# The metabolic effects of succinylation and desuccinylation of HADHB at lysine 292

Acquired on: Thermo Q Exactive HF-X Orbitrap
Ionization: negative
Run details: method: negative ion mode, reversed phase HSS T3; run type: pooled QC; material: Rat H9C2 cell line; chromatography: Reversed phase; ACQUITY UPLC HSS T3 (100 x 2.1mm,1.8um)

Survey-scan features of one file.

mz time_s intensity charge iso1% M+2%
89.023 6 4.4e7 - - -
87.008 10 1.2e7 - - -
88.039 10 7.1e6 - - -
87.008 20 1.3e7 - - -
87.008 29 1.3e7 - - -
201.024 35 9.5e6 1 15 12
305.022 39 2.8e8 1 9 2
387.027 39 2.3e8 1 12 3
223.019 39 2.1e8 1 7 1
469.026 39 1.6e8 1 13 4
551.034 39 1.2e8 1 18 4
633.036 39 9.2e7 1 18 4
715.035 39 7.4e7 1 19 5
797.043 39 3.8e7 1 22 -
879.039 39 2.3e7 - - -
961.046 39 1.1e7 - - -
485.000 39 9.0e6 - - -
567.002 39 8.7e6 - - -
649.011 39 8.5e6 - - -
731.011 39 7.3e6 - - -
320.996 39 7.1e6 - - -
127.000 39 6.6e6 - - -
141.016 40 9.5e8 1 4 1
96.959 41 2.9e8 - - -
402.994 41 8.7e7 - - -
178.962 41 3.0e7 - - -
200.945 41 2.6e7 - - -
96.969 41 2.3e9 - - -
78.958 41 4.6e8 - - -
178.972 41 2.3e8 - - -
216.927 41 1.7e8 - - -
260.975 41 6.3e7 - - -
282.959 41 5.7e7 - - -
298.931 41 5.5e7 - - -
364.961 41 2.9e7 - - -
156.990 41 1.4e7 - - -
236.931 42 3.2e7 - - -
198.975 42 8.3e6 - - -
154.927 43 1.2e8 - - -
156.925 43 4.0e7 - - -
234.867 43 3.4e7 - - -
352.780 43 2.7e7 - - -
236.865 43 2.6e7 - - -
292.828 43 2.1e7 - - -
350.783 43 2.1e7 - - -
294.823 43 1.8e7 - - -
392.801 43 8.9e6 - - -
472.740 43 8.8e6 - - -
414.784 43 8.7e6 - - -
212.886 43 3.5e7 - - -
272.842 43 3.2e7 - - -
270.845 43 3.1e7 - - -
214.883 43 2.1e7 - - -
386.761 43 1.4e7 - - -
354.777 43 1.2e7 - - -
92.927 44 1.2e9 - - -
150.885 44 1.5e8 - - -
96.921 44 1.3e8 - - -
210.841 44 9.3e7 - - -
208.844 44 7.2e7 - - -
154.880 44 4.6e7 - - -
324.761 44 3.3e7 - - -
560.593 44 2.5e7 - - -
350.805 44 1.4e7 - - -
344.731 44 1.0e7 - - -
486.664 44 7.9e6 1 38 -
584.633 44 7.6e6 - - -
288.769 44 7.4e6 - - -
794.415 44 6.5e6 - - -
94.924 45 7.6e8 - - -
268.801 45 1.7e8 - - -
152.883 45 1.4e8 - - -
270.797 45 1.1e8 - - -
266.804 45 1.0e8 - - -
326.759 45 5.9e7 - - -
212.839 45 4.9e7 - - -
328.756 45 4.9e7 - - -
272.794 45 3.1e7 - - -
284.775 45 2.8e7 - - -
108.901 45 2.5e7 - - -
330.753 45 2.0e7 - - -
442.674 45 1.9e7 - - -
502.633 45 1.9e7 - - -
562.586 45 1.8e7 - - -
286.772 45 1.8e7 - - -
110.898 45 1.7e7 - - -
558.595 45 1.7e7 - - -
282.777 45 1.6e7 - - -
342.733 45 1.4e7 - - -
504.628 45 1.4e7 - - -
500.636 45 1.3e7 1 24 -
388.713 45 1.2e7 - - -
576.565 45 1.2e7 - - -
226.815 45 1.0e7 - - -
564.583 45 9.7e6 - - -
578.562 45 9.0e6 - - -
460.647 45 8.4e6 - - -
224.819 45 7.7e6 - - -
458.652 45 7.3e6 - - -
400.690 45 6.9e6 - - -
462.643 45 6.6e6 - - -
402.690 45 6.6e6 - - -
810.397 45 6.5e6 - - -
295.049 46 4.3e7 1 8 34
384.716 46 2.4e7 - - -
444.673 46 2.1e7 - - -
328.803 46 1.6e7 - - -
446.671 46 1.3e7 - - -
382.719 46 9.4e6 - - -
215.032 46 1.5e8 - - -
146.045 46 5.7e7 1 5 -
217.030 46 4.8e7 - - -
386.715 46 2.2e7 - - -
388.757 46 2.1e7 - - -
418.110 46 1.7e7 1 14 36
390.757 46 1.5e7 - - -
274.839 46 1.1e7 - - -
440.680 46 8.2e6 - - -
484.666 46 7.2e6 - - -
506.672 46 7.1e6 - - -
191.019 47 1.1e7 - - -
302.065 47 9.9e6 - - -
133.013 47 9.1e6 - - -
128.034 48 7.9e7 1 6 -
195.044 48 3.6e7 - - -
306.076 48 2.5e7 1 12 -
185.993 48 2.1e7 - - -
87.008 48 1.6e7 - - -
134.046 48 1.3e7 - - -
279.039 48 8.4e6 - - -
412.735 48 8.2e6 - - -
290.848 49 2.8e7 - - -
116.070 49 1.9e7 - - -
466.718 49 8.1e6 - - -
292.844 49 3.1e7 - - -
232.889 49 2.3e7 - - -
234.887 49 2.0e7 - - -
294.842 49 1.7e7 - - -
178.972 49 1.6e7 - - -
130.086 49 1.2e7 - - -
256.934 49 1.1e7 - - -
348.806 49 1.1e7 - - -
258.931 49 8.1e6 - - -
176.927 49 8.0e6 - - -
352.804 49 7.8e6 - - -
116.971 50 1.4e8 1 2 34
146.982 50 3.9e7 1 5 35
314.892 50 1.5e7 - - -
316.890 50 1.4e7 - - -
174.930 50 1.3e7 - - -
171.027 50 8.3e6 - - -
236.884 50 7.1e6 - - -
374.852 50 7.0e6 - - -
89.023 51 2.9e8 1 3 1
125.000 52 7.1e6 - - -
94.989 52 9.2e6 - - -
526.663 53 7.1e6 - - -
528.654 53 6.8e6 - - -
141.016 57 1.1e8 1 4 -
119.034 57 1.1e7 - - -
223.019 57 1.1e7 - - -
198.975 57 1.0e7 - - -
176.009 57 7.0e6 - - -
280.978 57 6.8e6 - - -
338.937 57 6.5e6 - - -
237.091 58 1.4e8 1 9 4
88.039 58 1.9e7 - - -
139.984 58 1.5e7 - - -
114.055 58 1.2e7 - - -
179.055 58 9.2e6 - - -
104.034 58 6.5e6 - - -
215.032 58 2.2e8 1 6 32
162.838 58 6.2e7 - - -
160.841 58 6.2e7 - - -
124.006 58 6.1e7 - - -
295.049 58 3.4e7 1 10 37
145.061 58 3.3e7 1 5 -
118.050 58 2.9e7 1 5 -
132.029 58 1.9e7 - - -
164.835 58 1.8e7 - - -
181.965 58 9.4e6 - - -
277.033 58 8.4e6 - - -
357.048 58 7.3e6 - - -
335.068 58 7.1e6 - - -
130.061 58 7.0e6 - - -
146.045 59 1.3e8 1 5 -
78.958 59 1.2e8 - - -
197.808 59 1.8e7 - - -
204.004 59 1.3e7 - - -
418.110 59 1.3e7 1 17 40
102.055 59 8.5e6 - - -
154.927 60 1.3e8 - - -
156.925 60 4.4e7 - - -
212.886 60 3.3e7 - - -
134.942 60 3.2e7 - - -
272.842 60 2.1e7 - - -
270.845 60 1.9e7 - - -
274.888 60 1.9e7 - - -
330.800 60 1.3e7 - - -
195.051 60 1.1e7 - - -
328.803 60 1.0e7 - - -
199.804 60 9.5e6 - - -
334.841 60 8.9e6 - - -
276.883 60 7.6e6 - - -
392.800 60 7.0e6 - - -
390.803 60 6.8e6 - - -
132.945 61 9.8e7 - - -
332.844 61 1.4e7 - - -
195.810 61 1.3e7 - - -
110.984 62 1.1e7 - - -
89.023 65 8.1e7 - - -
96.959 65 2.7e7 - - -
229.048 66 1.1e7 1 7 32
216.928 67 5.6e7 - - -
133.013 67 4.4e7 - - -
394.845 67 9.0e6 - - -
96.969 68 1.5e9 1 0 1
78.958 68 2.4e8 - - -
194.945 68 9.2e7 - - -
176.935 68 2.8e7 - - -
336.887 68 2.5e7 - - -
314.905 68 1.9e7 - - -
456.844 68 1.1e7 - - -
434.864 68 8.8e6 - - -
198.917 68 8.6e6 - - -
576.802 68 6.5e6 - - -
302.533 68 3.6e7 2 19 -
402.011 68 1.0e7 - - -
249.039 68 8.5e6 - - -
134.894 68 8.4e6 - - -
195.045 69 3.7e8 1 7 3
96.959 69 3.4e8 - - -
306.075 69 3.4e8 1 12 5
426.022 69 1.4e8 1 13 3
112.936 69 6.6e7 - - -
199.037 69 5.1e7 - - -
402.994 69 5.1e7 1 7 -
151.062 69 4.7e7 1 6 -
606.076 69 3.6e7 1 18 -
87.008 69 3.2e7 - - -
540.051 69 2.8e7 1 18 8
305.068 69 2.6e7 2 29 -
404.050 69 2.0e7 - - -
148.043 69 1.9e7 - - -
662.102 69 1.7e7 - - -
565.044 69 1.6e7 1 17 -
125.000 69 1.4e7 - - -
98.955 69 1.3e7 - - -
187.000 69 1.3e7 - - -
760.079 69 1.2e7 1 30 -
278.043 69 1.1e7 - - -
114.027 69 1.0e7 - - -
442.015 69 1.0e7 - - -
272.089 69 9.7e6 - - -
328.060 69 9.3e6 - - -
323.028 69 9.1e6 - - -
189.033 69 8.6e6 - - -
184.985 69 7.6e6 - - -
114.932 69 6.8e6 - - -
89.023 70 6.5e8 1 4 1
128.034 70 4.2e8 1 6 1
180.066 70 1.0e8 1 11 -
191.019 70 1.0e8 1 6 -
134.046 70 7.7e7 1 6 -
346.054 70 7.6e7 1 13 -
611.145 70 5.0e7 1 30 16
226.012 70 1.7e7 - - -
505.989 70 1.5e7 - - -
341.038 70 1.4e7 - - -
194.038 70 1.3e7 - - -
145.013 70 1.2e7 - - -
151.025 70 1.1e7 - - -
216.043 70 8.7e6 - - -
444.031 70 8.2e6 - - -
111.019 70 8.1e6 - - -
164.011 70 7.4e6 - - -
135.030 70 6.8e6 - - -
172.020 70 6.7e6 - - -
168.046 70 2.0e8 1 9 -
279.039 70 1.0e8 1 11 29
266.023 70 3.2e7 1 10 -
243.061 70 2.2e7 1 9 -
116.070 70 1.2e7 - - -
204.022 71 1.6e7 - - -
226.004 72 7.9e6 - - -
137.130 73 3.0e8 1 6 -
114.055 73 1.1e7 - - -
130.086 73 4.6e8 1 7 -
88.039 75 1.3e7 - - -
267.074 75 1.1e7 1 13 -
188.045 75 7.1e6 - - -
180.066 79 2.9e7 1 10 -
282.083 79 1.4e7 1 12 -
243.061 79 7.1e6 - - -
117.018 80 2.0e7 - - -
161.044 82 6.5e6 1 11 -
101.023 83 1.7e7 - - -
103.039 84 9.1e6 - - -
116.971 89 9.4e6 - - -
365.136 89 8.5e6 - - -
115.039 91 1.2e8 1 6 1
302.065 91 9.4e7 1 11 33
134.046 91 5.0e7 1 6 -
326.110 91 3.4e7 1 15 3
178.972 91 1.1e7 - - -
364.067 91 1.0e7 1 14 -
266.090 91 7.8e6 - - -
94.924 103 7.7e6 - - -
87.008 105 1.2e7 - - -
98.024 105 9.3e6 - - -
180.066 105 7.0e6 1 12 -
164.071 106 4.3e8 1 10 1
284.030 106 1.4e7 1 10 -
147.044 106 1.1e7 1 8 -
222.030 106 1.9e7 1 10 35
246.075 106 1.7e7 1 16 -
351.133 106 1.6e7 1 22 -
262.048 106 7.2e6 - - -
117.055 112 1.8e7 1 6 -
218.103 121 2.7e8 1 10 1
254.080 121 1.6e7 1 12 32
316.080 121 1.5e7 1 11 -
276.061 121 1.1e7 - - -
338.062 121 8.9e6 1 12 -
300.107 123 8.1e6 1 12 -
514.212 128 7.0e6 2 52 -
179.038 130 7.2e6 - - -
290.117 133 1.1e7 1 12 -
208.113 134 2.9e8 1 13 1
266.071 134 1.7e7 1 10 32
439.215 134 9.6e6 1 25 -
306.092 134 8.5e6 1 11 -
417.235 134 8.2e6 1 21 -
207.107 135 2.2e7 - - -
412.203 135 9.4e6 1 26 -
328.073 135 9.2e6 1 16 -
244.089 135 8.7e6 1 13 36
203.082 136 2.1e8 1 12 1
261.040 136 1.2e7 1 16 34
434.184 136 1.2e7 1 23 -
116.050 136 8.9e6 - - -
239.059 136 6.7e6 1 12 33
285.085 136 7.8e6 1 15 -
323.041 136 7.0e6 - - -
89.023 138 5.4e7 - - -
198.032 142 1.9e8 1 9 33
280.035 142 9.8e6 1 13 32
255.991 142 9.5e6 1 10 63
117.055 143 1.6e7 - - -
492.699 144 1.4e7 2 56 -
181.049 145 1.2e7 1 10 -
449.184 147 1.2e7 2 45 -
440.131 148 7.4e6 1 23 -
219.563 149 1.0e7 2 27 -
167.019 151 1.5e7 - - -
83.024 151 7.1e6 - - -
129.055 156 6.6e8 1 7 1
211.058 156 7.0e6 1 10 -
112.051 156 6.6e6 - - -
101.060 157 6.7e6 1 7 -
141.016 159 5.0e7 - - -
89.023 160 5.0e7 1 4 -
356.102 160 2.2e7 1 17 5
116.971 160 8.2e6 - - -
296.082 160 7.3e6 1 12 -
134.046 161 3.8e7 1 5 -
332.060 161 3.0e7 1 13 35
87.008 163 1.2e7 - - -
165.018 167 8.7e6 1 9 -
178.050 178 1.4e7 - - -
87.044 184 1.3e7 1 6 -
231.069 190 3.6e7 1 10 5
87.008 191 1.1e7 - - -
192.066 197 9.5e6 1 12 -
131.071 198 3.4e7 1 7 -
186.113 201 1.5e7 1 9 -
209.045 201 8.9e6 1 12 -
89.023 205 4.4e7 - - -
87.008 205 1.1e7 - - -
88.039 205 6.7e6 - - -
274.112 206 4.7e7 1 14 4
196.134 206 9.2e6 1 14 -
296.093 206 6.9e6 1 18 -
121.028 207 3.2e7 1 9 -
351.101 211 2.3e7 1 19 5
373.083 211 1.2e7 1 20 6
307.112 212 2.7e8 1 17 4
449.077 212 6.9e6 - - -
229.134 213 6.2e7 1 15 1
171.066 213 8.4e6 1 8 4
273.124 213 6.8e6 - - -
173.081 215 1.1e7 1 9 -
89.023 219 4.8e7 - - -
143.070 221 7.3e6 1 9 -
159.102 221 1.4e7 1 10 -
151.039 224 1.4e7 1 8 -
137.023 230 2.3e7 1 7 -
573.272 231 7.9e6 1 31 11
87.008 234 1.2e7 - - -
371.060 236 7.4e6 1 20 6
